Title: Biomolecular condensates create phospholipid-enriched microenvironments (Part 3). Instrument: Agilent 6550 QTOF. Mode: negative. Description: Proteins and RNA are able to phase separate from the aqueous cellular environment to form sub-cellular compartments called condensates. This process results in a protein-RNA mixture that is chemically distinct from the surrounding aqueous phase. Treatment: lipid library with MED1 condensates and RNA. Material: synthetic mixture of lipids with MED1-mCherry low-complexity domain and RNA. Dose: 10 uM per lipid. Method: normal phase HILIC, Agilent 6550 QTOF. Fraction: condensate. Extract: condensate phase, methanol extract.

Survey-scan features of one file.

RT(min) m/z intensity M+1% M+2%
17.00 337.901 6.4e3 - -
17.02 171.067 2.2e4 - -
17.02 170.082 1.9e4 - -
17.02 260.919 6.0e3 - -
17.02 408.994 5.1e3 - -
17.04 95.980 1.4e4 - -
17.04 364.929 1.2e4 - -
17.04 352.215 7.3e3 - -
17.04 132.031 6.8e3 - -
17.05 210.932 2.8e4 - -
17.05 233.980 6.1e3 - -
17.05 234.979 6.1e3 - -
17.05 252.997 6.0e3 - -
17.05 300.006 5.6e3 - -
17.05 271.940 4.9e3 - -
17.05 277.181 4.8e3 - -
17.05 182.012 4.5e3 - -
17.07 233.155 2.1e4 - -
17.07 293.891 8.2e3 - -
17.07 311.902 6.9e3 - -
17.07 302.929 5.7e3 - -
17.07 92.996 5.4e3 - -
17.07 169.964 4.9e3 - -
17.07 36.965 4.2e3 - -
17.07 693.078 4.1e3 - -
17.09 351.221 6.5e3 - -
17.09 376.987 6.4e3 - -
17.09 531.979 6.0e3 - -
17.09 274.934 4.8e3 - -
17.09 414.884 4.6e3 - -
17.09 175.072 4.5e3 - -
17.09 297.280 3.7e3 - -
17.10 310.902 3.1e4 - -
17.10 162.983 1.6e4 - -
17.10 288.910 1.2e4 - -
17.10 308.999 7.1e3 - -
17.10 209.935 6.8e3 - -
17.10 224.948 6.6e3 - -
17.10 171.102 6.5e3 - -
17.10 265.146 4.4e3 - -
17.10 715.062 4.2e3 - -
17.10 134.992 4.1e3 - -
17.12 117.020 2.3e4 - -
17.12 103.004 1.5e4 - -
17.12 379.252 8.6e3 - -
17.12 300.928 5.7e3 - -
17.12 225.016 5.1e3 - -
17.12 324.920 5.0e3 - -
17.12 175.955 5.0e3 - -
17.12 256.968 4.2e3 - -
17.12 236.137 4.0e3 - -
17.12 143.073 3.8e3 - -
17.14 256.236 9.8e3 - -
17.14 120.977 6.3e3 - -
17.14 312.901 6.1e3 - -
17.14 185.155 5.6e3 - -
17.14 306.908 5.0e3 - -
17.14 218.990 4.8e3 - -
17.14 254.912 4.1e3 - -
17.14 189.974 3.7e3 - -
17.15 235.953 1.9e4 - -
17.15 370.868 1.7e4 - -
17.15 364.891 6.0e3 - -
17.15 430.835 5.8e3 - -
17.15 287.912 5.4e3 - -
17.15 253.144 4.8e3 - -
17.15 254.907 3.7e3 - -
17.17 286.912 2.4e4 - -
17.17 131.035 9.5e3 - -
17.17 457.229 6.3e3 - -
17.17 39.004 5.3e3 - -
17.17 340.926 5.3e3 - -
17.17 391.038 5.3e3 - -
17.17 73.030 4.9e3 - -
17.17 105.017 4.7e3 - -
17.19 207.139 7.5e3 - -
17.19 249.972 6.7e3 - -
17.19 115.077 5.8e3 - -
17.19 337.051 4.9e3 - -
17.19 352.858 4.0e3 - -
17.22 313.931 2.4e4 - -
17.22 276.967 9.5e3 - -
17.22 372.867 4.6e3 - -
17.24 72.993 7.4e3 - -
17.24 159.066 5.8e3 - -
17.24 227.041 5.3e3 - -
17.25 391.908 7.7e3 - -
17.25 327.947 6.8e3 - -
17.25 120.960 6.4e3 - -
17.25 300.967 4.8e3 - -
17.27 315.930 7.5e3 - -
17.27 354.945 4.6e3 - -
17.29 337.235 5.2e3 - -
17.30 73.030 5.3e3 - -
17.32 96.977 2.7e4 - -
17.37 110.993 1.5e4 - -
17.37 137.027 5.7e3 - -
17.37 194.940 4.2e3 - -
17.39 461.964 3.8e4 22 -
17.39 346.036 5.7e3 - -
17.39 427.005 4.5e3 - -
17.42 193.087 6.9e3 - -
17.42 255.962 4.5e3 - -
17.43 307.027 5.6e3 - -
17.43 391.038 4.8e3 - -
17.45 199.170 6.9e3 - -
17.45 225.021 5.8e3 - -
17.45 183.033 5.3e3 - -
17.47 625.971 1.1e4 - -
17.48 227.202 1.5e4 - -
17.48 337.051 6.0e3 - -
17.50 425.999 8.4e3 - -
17.53 543.967 2.2e4 - -
17.53 239.129 9.6e3 - -
17.58 307.023 6.4e3 - -
17.60 113.022 3.1e4 - -
17.63 544.971 6.2e3 - -
17.65 113.993 8.6e3 - -
17.68 390.036 2.4e4 - -
17.68 195.025 1.1e4 - -
17.72 181.009 1.8e4 - -
17.72 258.991 1.0e4 - -
17.73 359.032 7.0e3 - -
17.73 292.191 6.0e3 - -
17.73 685.040 5.5e3 - -
17.75 469.029 3.7e4 17 -
17.75 263.012 1.6e4 - -
17.75 551.031 1.4e4 - -
17.77 142.996 8.5e3 - -
17.77 440.034 8.3e3 - -
17.77 277.027 8.1e3 - -
17.77 391.034 5.6e3 - -
17.77 140.209 5.6e3 - -
17.78 176.985 3.5e4 - -
17.78 504.998 8.8e3 - -
17.78 131.035 6.2e3 - -
17.78 346.035 5.2e3 - -
17.80 358.032 1.3e4 - -
17.82 44.997 3.0e4 - -
17.82 522.951 7.6e3 - -
17.83 521.035 2.3e4 - -
17.83 440.948 1.1e4 - -
17.85 336.964 1.8e4 - -
17.85 61.018 1.8e4 - -
17.86 224.024 3.1e4 - -
17.86 340.996 1.8e4 - -
17.86 209.004 9.3e3 - -
17.86 190.999 9.1e3 - -
17.90 373.009 7.3e3 - -
17.91 99.008 1.6e4 - -
17.91 337.236 7.0e3 - -
17.93 254.961 3.7e4 - -
17.95 182.982 6.0e3 - -
17.96 422.995 1.1e4 - -
17.96 140.211 5.3e3 - -
18.00 358.946 2.0e4 - -
18.00 268.979 8.3e3 - -
18.01 143.022 4.0e4 - -
18.05 603.037 9.5e3 - -
18.05 83.011 7.0e3 - -
18.08 1035.993 1.0e4 - -
18.08 337.052 5.8e3 - -
18.11 225.023 6.8e3 - -
18.11 431.063 5.4e3 - -
18.13 194.989 1.6e4 - -
18.13 171.015 6.3e3 - -
18.15 418.968 8.4e3 - -
18.15 241.217 7.9e3 - -
18.15 233.980 5.7e3 - -
18.18 418.912 9.1e3 - -
18.23 408.993 6.8e3 - -
18.25 194.940 5.3e3 - -
18.26 119.035 1.7e4 - -
18.26 234.978 5.3e3 - -
18.31 171.139 8.4e3 - -
18.31 137.027 6.1e3 - -
18.33 182.987 7.8e3 - -
18.33 327.947 6.6e3 - -
18.33 120.960 6.3e3 - -
18.34 129.092 6.0e3 - -
18.36 373.004 4.9e3 - -
18.39 101.061 1.1e4 - -
18.41 213.186 5.4e3 - -
18.43 315.929 9.2e3 - -
18.43 115.077 6.2e3 - -
18.43 280.977 5.1e3 - -
18.43 227.040 5.1e3 - -
18.44 313.931 2.4e4 - -
18.44 396.930 1.5e4 - -
18.44 241.108 7.5e3 - -
18.44 300.928 6.8e3 - -
18.46 130.945 1.6e4 - -
18.46 391.908 8.8e3 - -
18.46 42.001 4.7e3 - -
18.48 68.995 2.3e4 - -
18.48 143.108 8.7e3 - -
18.48 364.891 6.2e3 - -
18.48 249.972 5.9e3 - -
18.48 72.993 5.7e3 - -
18.49 235.954 1.8e4 - -
